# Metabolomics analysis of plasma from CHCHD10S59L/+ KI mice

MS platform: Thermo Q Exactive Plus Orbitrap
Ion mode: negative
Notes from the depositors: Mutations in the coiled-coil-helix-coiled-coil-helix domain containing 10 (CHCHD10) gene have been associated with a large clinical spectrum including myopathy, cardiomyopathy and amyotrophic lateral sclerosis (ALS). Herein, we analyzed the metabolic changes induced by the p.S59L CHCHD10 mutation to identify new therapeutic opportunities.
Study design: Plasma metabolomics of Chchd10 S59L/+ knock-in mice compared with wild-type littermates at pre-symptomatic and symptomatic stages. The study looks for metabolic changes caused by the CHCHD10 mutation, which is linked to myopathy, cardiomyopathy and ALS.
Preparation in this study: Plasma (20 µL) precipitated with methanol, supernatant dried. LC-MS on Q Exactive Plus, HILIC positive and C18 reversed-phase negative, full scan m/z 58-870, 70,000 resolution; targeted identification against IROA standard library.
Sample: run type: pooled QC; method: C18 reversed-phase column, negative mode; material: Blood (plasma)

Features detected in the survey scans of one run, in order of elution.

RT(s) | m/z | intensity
426 | 357.110 | 3.1e5
426 | 179.047 | 1.8e5
426 | 263.029 | 1.7e5
426 | 340.890 | 1.7e5
426 | 379.092 | 6.9e5
426 | 236.010 | 6.3e5
426 | 217.865 | 5.2e5
426 | 314.026 | 3.6e5
426 | 322.974 | 2.9e5
426 | 338.893 | 1.8e5
426 | 375.997 | 1.7e5
426 | 277.977 | 5.1e5
426 | 119.034 | 4.1e5
426 | 368.979 | 3.8e5
426 | 340.984 | 2.9e5
426 | 348.922 | 1.9e5
427 | 157.862 | 3.6e5
427 | 355.000 | 3.4e5
427 | 262.012 | 2.3e5
427 | 148.040 | 2.2e5
427 | 317.969 | 2.2e5
427 | 180.861 | 1.8e5
427 | 238.007 | 1.9e5
428 | 122.893 | 4.1e5
428 | 113.925 | 4.5e5
429 | 234.077 | 2.1e5
430 | 118.926 | 2.9e5
431 | 261.008 | 7.8e5
431 | 134.874 | 2.7e5
434 | 96.968 | 3.7e5
434 | 226.108 | 1.8e5
436 | 252.088 | 2.6e5
436 | 244.119 | 5.5e5
437 | 273.146 | 1.6e5
437 | 314.173 | 3.2e5
437 | 201.076 | 4.1e5
438 | 180.033 | 1.0e6
438 | 111.080 | 2.4e5
438 | 272.024 | 1.8e5
438 | 203.092 | 2.5e5
438 | 363.027 | 2.1e5
438 | 302.056 | 1.6e5
439 | 132.867 | 4.1e5
439 | 134.864 | 2.4e5
443 | 217.017 | 3.9e5
443 | 118.926 | 2.8e5
443 | 131.070 | 6.2e5
444 | 199.058 | 1.8e5
444 | 229.083 | 2.9e5
446 | 201.889 | 1.6e5
446 | 118.926 | 2.9e5
446 | 119.034 | 4.3e5
446 | 211.918 | 2.1e5
447 | 203.056 | 2.1e5
447 | 118.926 | 2.7e5
447 | 332.126 | 1.9e5
448 | 252.979 | 2.5e5
448 | 317.092 | 2.1e5
448 | 246.992 | 4.1e5
449 | 170.082 | 5.1e5
452 | 117.918 | 3.1e5
452 | 181.048 | 5.4e5
452 | 118.926 | 3.0e5
452 | 202.108 | 2.2e5
453 | 243.135 | 5.6e5
453 | 107.049 | 3.0e5
453 | 202.018 | 2.2e5
453 | 151.039 | 2.0e5
454 | 114.933 | 5.4e5
454 | 118.991 | 3.6e5
455 | 118.926 | 3.1e5
455 | 331.140 | 2.6e5
457 | 285.135 | 1.9e5
457 | 162.982 | 3.7e5
458 | 119.034 | 4.1e5
458 | 328.990 | 2.3e5
458 | 200.986 | 2.3e5
461 | 295.140 | 3.2e5
461 | 118.926 | 3.1e5
461 | 231.992 | 2.2e5
461 | 216.124 | 2.4e5
462 | 235.072 | 5.4e5
463 | 119.034 | 4.1e5
463 | 401.203 | 3.3e5
463 | 165.019 | 2.9e5
463 | 128.958 | 1.6e5
464 | 155.071 | 1.6e5
464 | 188.092 | 5.4e5
465 | 186.113 | 4.4e5
465 | 118.926 | 3.0e5
465 | 299.198 | 2.1e5
465 | 193.069 | 4.3e5
466 | 260.054 | 6.1e5
466 | 74.023 | 1.8e5
466 | 244.119 | 2.7e5
466 | 118.926 | 3.0e5
467 | 96.968 | 3.5e5
467 | 230.997 | 3.3e5
468 | 171.066 | 1.8e5
469 | 233.103 | 2.6e5
469 | 222.026 | 3.9e5
469 | 61.987 | 3.1e5
470 | 118.926 | 3.0e5
470 | 212.093 | 2.6e5
470 | 258.135 | 7.0e5
470 | 261.008 | 2.8e5
471 | 93.033 | 2.3e5
472 | 412.175 | 3.9e5
472 | 118.926 | 2.9e5
473 | 146.960 | 4.1e5
473 | 118.926 | 2.8e5
473 | 226.070 | 2.7e5
474 | 93.033 | 3.6e5
474 | 173.990 | 2.1e5
474 | 240.979 | 4.2e5
474 | 119.034 | 4.1e5
474 | 250.072 | 1.9e5
475 | 336.073 | 2.3e5
475 | 290.035 | 5.0e5
475 | 226.108 | 1.1e6
475 | 118.926 | 3.2e5
476 | 319.113 | 3.1e5
476 | 119.034 | 3.4e5
477 | 135.044 | 6.0e5
477 | 474.212 | 2.2e5
477 | 442.185 | 1.7e5
477 | 241.119 | 1.1e6
477 | 309.108 | 1.7e5
479 | 170.082 | 1.8e5
479 | 283.083 | 3.2e5
479 | 203.092 | 3.8e5
480 | 102.956 | 3.6e5
480 | 260.151 | 2.4e5
480 | 199.058 | 1.5e5
481 | 190.050 | 4.6e5
482 | 213.077 | 2.5e5
482 | 185.081 | 4.5e5
482 | 233.103 | 4.1e5
483 | 144.923 | 1.0e6
483 | 118.926 | 3.2e5
483 | 250.112 | 2.7e5
484 | 383.160 | 1.6e5
484 | 266.128 | 2.3e5
484 | 280.144 | 1.1e6
484 | 223.181 | 7.8e5
485 | 258.135 | 7.0e5
485 | 170.118 | 1.6e5
485 | 291.176 | 7.4e5
485 | 282.141 | 3.5e5
486 | 444.201 | 3.1e5
486 | 187.051 | 3.0e5
486 | 149.024 | 4.1e5
487 | 226.070 | 5.2e5
487 | 273.128 | 1.7e5
487 | 61.987 | 3.4e5
487 | 165.055 | 2.9e5
487 | 79.956 | 1.8e5
487 | 215.010 | 1.6e5
487 | 231.077 | 3.1e5
487 | 214.006 | 1.8e5
488 | 341.961 | 1.8e5
488 | 110.975 | 7.5e5
489 | 347.978 | 1.9e5
489 | 279.990 | 1.1e6
489 | 79.956 | 2.6e5
489 | 210.994 | 1.9e5
489 | 249.088 | 4.3e5
491 | 215.092 | 2.5e5
491 | 361.118 | 2.0e5
491 | 118.926 | 2.9e5
491 | 260.151 | 1.6e5
492 | 118.926 | 3.0e5
493 | 216.124 | 1.1e6
493 | 287.125 | 1.9e5
493 | 339.166 | 3.1e5
493 | 79.956 | 1.6e5
493 | 255.088 | 5.6e5
494 | 387.167 | 2.1e5
495 | 261.008 | 5.4e5
495 | 146.960 | 4.0e5
495 | 338.089 | 1.8e5
495 | 228.124 | 3.2e5
496 | 163.039 | 2.5e5
496 | 228.034 | 2.5e5
497 | 214.108 | 5.7e5
497 | 361.106 | 2.5e5
497 | 174.055 | 2.9e5
498 | 456.272 | 1.6e5
498 | 257.151 | 3.5e5
499 | 118.926 | 2.9e5
499 | 258.135 | 2.0e5
499 | 102.956 | 5.9e5
499 | 231.932 | 5.1e5
499 | 164.927 | 4.2e5
499 | 104.953 | 2.0e5
499 | 84.989 | 1.8e5
499 | 344.999 | 1.8e5
500 | 118.926 | 3.0e5
501 | 173.925 | 2.1e5
501 | 217.108 | 1.6e5
501 | 247.028 | 1.6e5
501 | 309.107 | 6.2e5
502 | 118.926 | 2.8e5
502 | 377.095 | 1.6e5
502 | 198.113 | 5.9e5
502 | 132.922 | 3.7e5
502 | 185.081 | 2.5e5
502 | 363.121 | 9.5e5
502 | 398.102 | 3.6e5
502 | 385.102 | 1.7e5
503 | 228.124 | 2.0e5
503 | 118.926 | 3.3e5
504 | 165.055 | 1.8e5
504 | 129.055 | 1.0e6
505 | 315.049 | 4.2e5
506 | 283.083 | 1.0e6
506 | 163.039 | 2.6e5
506 | 118.926 | 2.7e5
506 | 158.978 | 3.5e5
507 | 818.855 | 1.0e6
507 | 138.019 | 8.1e5
507 | 829.846 | 2.3e5
507 | 177.956 | 2.5e5
507 | 396.124 | 2.3e5
508 | 215.092 | 4.0e5
508 | 186.077 | 1.6e5
508 | 118.926 | 3.0e5
509 | 146.960 | 4.2e5
509 | 215.103 | 2.4e5
509 | 237.086 | 1.9e5
510 | 215.002 | 7.8e5
510 | 495.120 | 2.0e5
510 | 175.959 | 2.0e5
511 | 203.092 | 6.2e5
511 | 260.054 | 5.5e5
511 | 310.932 | 2.3e5
511 | 192.928 | 2.1e5
512 | 245.013 | 4.7e5
512 | 225.113 | 1.9e5
512 | 118.926 | 3.1e5
513 | 240.085 | 5.9e5
513 | 130.086 | 5.6e5
513 | 426.191 | 3.8e5
513 | 247.119 | 1.9e5
513 | 219.030 | 2.1e5
513 | 243.135 | 1.6e5
514 | 118.926 | 3.0e5
514 | 182.082 | 2.2e5
514 | 240.051 | 2.7e5
514 | 157.011 | 2.5e5
515 | 146.960 | 4.3e5
515 | 283.130 | 4.0e5
515 | 180.972 | 3.5e5
515 | 248.961 | 3.4e5
515 | 242.104 | 3.2e5
515 | 160.976 | 2.8e5
515 | 240.124 | 2.2e5
515 | 372.193 | 1.9e5
515 | 187.097 | 4.2e5
515 | 383.193 | 2.1e5
516 | 242.944 | 6.7e5
516 | 429.083 | 1.9e5
516 | 258.146 | 2.4e5
517 | 168.102 | 2.0e5
517 | 58.004 | 2.1e5
517 | 226.108 | 6.9e5
517 | 257.151 | 2.6e5
517 | 100.925 | 1.9e5
518 | 411.191 | 7.1e5
518 | 136.891 | 4.7e5
518 | 118.926 | 4.6e5
518 | 307.010 | 4.6e5
518 | 101.023 | 3.3e5
518 | 598.303 | 9.1e5
518 | 165.055 | 8.0e5
518 | 604.320 | 6.2e5
518 | 302.034 | 5.6e5
518 | 800.389 | 5.4e5
518 | 531.192 | 4.6e5
518 | 117.018 | 4.5e5
518 | 186.314 | 3.9e5
518 | 186.444 | 3.1e5
518 | 271.091 | 3.1e5
518 | 165.019 | 2.8e5
518 | 271.130 | 2.6e5
518 | 232.119 | 2.5e5
518 | 413.170 | 2.3e5
518 | 399.118 | 2.1e5
518 | 479.178 | 1.7e5
518 | 472.152 | 1.1e6
518 | 284.045 | 1.0e6
518 | 518.157 | 9.6e5
518 | 270.075 | 9.0e5
518 | 659.273 | 6.8e5
518 | 217.072 | 6.7e5
518 | 666.290 | 6.7e5
518 | 169.086 | 6.4e5
518 | 616.275 | 4.2e5
518 | 200.129 | 3.8e5
518 | 185.912 | 3.4e5
518 | 672.307 | 3.4e5
518 | 504.178 | 2.7e5
518 | 378.139 | 2.6e5
518 | 317.075 | 2.4e5
518 | 110.974 | 2.3e5
518 | 239.053 | 2.3e5
518 | 435.148 | 2.3e5
518 | 299.065 | 2.2e5
518 | 284.005 | 1.7e5
518 | 82.717 | 1.7e5
519 | 168.102 | 8.9e5
519 | 321.978 | 4.9e5
519 | 525.175 | 4.9e5
519 | 613.267 | 4.8e5
519 | 323.976 | 3.1e5
519 | 475.160 | 2.8e5
519 | 315.157 | 2.7e5
519 | 215.111 | 2.3e5
519 | 528.179 | 2.1e5
519 | 71.012 | 1.7e5
519 | 377.042 | 1.1e6
519 | 223.093 | 4.3e5
519 | 326.032 | 3.9e5
519 | 123.080 | 3.8e5
519 | 334.045 | 2.1e5
519 | 289.093 | 2.0e5
519 | 270.067 | 9.6e5
519 | 114.933 | 7.3e5
519 | 61.987 | 6.1e5
519 | 319.981 | 4.1e5
519 | 453.175 | 4.0e5
519 | 323.092 | 3.6e5
519 | 457.160 | 3.1e5
519 | 740.062 | 2.5e5
519 | 143.034 | 2.0e5
520 | 75.007 | 9.7e5
520 | 298.128 | 3.2e5
520 | 399.024 | 2.1e5
520 | 180.066 | 3.2e5
520 | 242.997 | 2.9e5
520 | 308.099 | 2.3e5
520 | 519.160 | 2.1e5
520 | 274.130 | 1.9e5
520 | 317.057 | 1.9e5
520 | 186.048 | 4.3e5
520 | 390.076 | 4.0e5
520 | 160.040 | 3.9e5
520 | 312.060 | 3.1e5
520 | 246.039 | 2.4e5
520 | 405.144 | 2.4e5
521 | 363.063 | 6.3e5
521 | 384.059 | 4.7e5
521 | 258.992 | 4.3e5
521 | 276.083 | 3.0e5
521 | 315.042 | 3.5e5
521 | 100.932 | 1.9e5
521 | 309.146 | 1.7e5
521 | 300.094 | 1.7e5
522 | 282.096 | 2.0e5
522 | 275.024 | 5.8e5
522 | 276.092 | 3.2e5
522 | 253.029 | 2.9e5
522 | 602.200 | 2.4e5
523 | 119.034 | 4.6e5
523 | 302.071 | 3.3e5
523 | 134.864 | 2.6e5
523 | 198.936 | 2.3e5
523 | 612.188 | 1.8e5
523 | 132.867 | 4.3e5
523 | 601.198 | 7.9e5
523 | 227.092 | 4.7e5
523 | 153.055 | 1.7e5
523 | 231.087 | 1.7e5
523 | 225.897 | 2.6e5
523 | 178.977 | 1.8e5
523 | 136.871 | 1.7e5
524 | 103.919 | 5.7e5
524 | 167.032 | 2.9e5
524 | 240.124 | 8.3e5
524 | 193.951 | 1.8e5
524 | 238.122 | 7.1e5
524 | 224.106 | 3.1e5
524 | 211.918 | 2.8e5
524 | 177.956 | 2.7e5
524 | 239.903 | 2.6e5
525 | 220.061 | 2.4e5
525 | 170.118 | 1.7e5
525 | 117.918 | 5.6e5
525 | 170.833 | 2.6e5
525 | 100.925 | 1.7e5
525 | 113.925 | 9.7e5
525 | 114.933 | 6.5e5
525 | 118.926 | 3.7e5
525 | 240.119 | 1.9e5
525 | 298.128 | 1.6e5
526 | 196.010 | 6.5e5
526 | 146.960 | 4.6e5
526 | 240.085 | 3.7e5
526 | 333.120 | 3.4e5
526 | 201.889 | 1.8e5
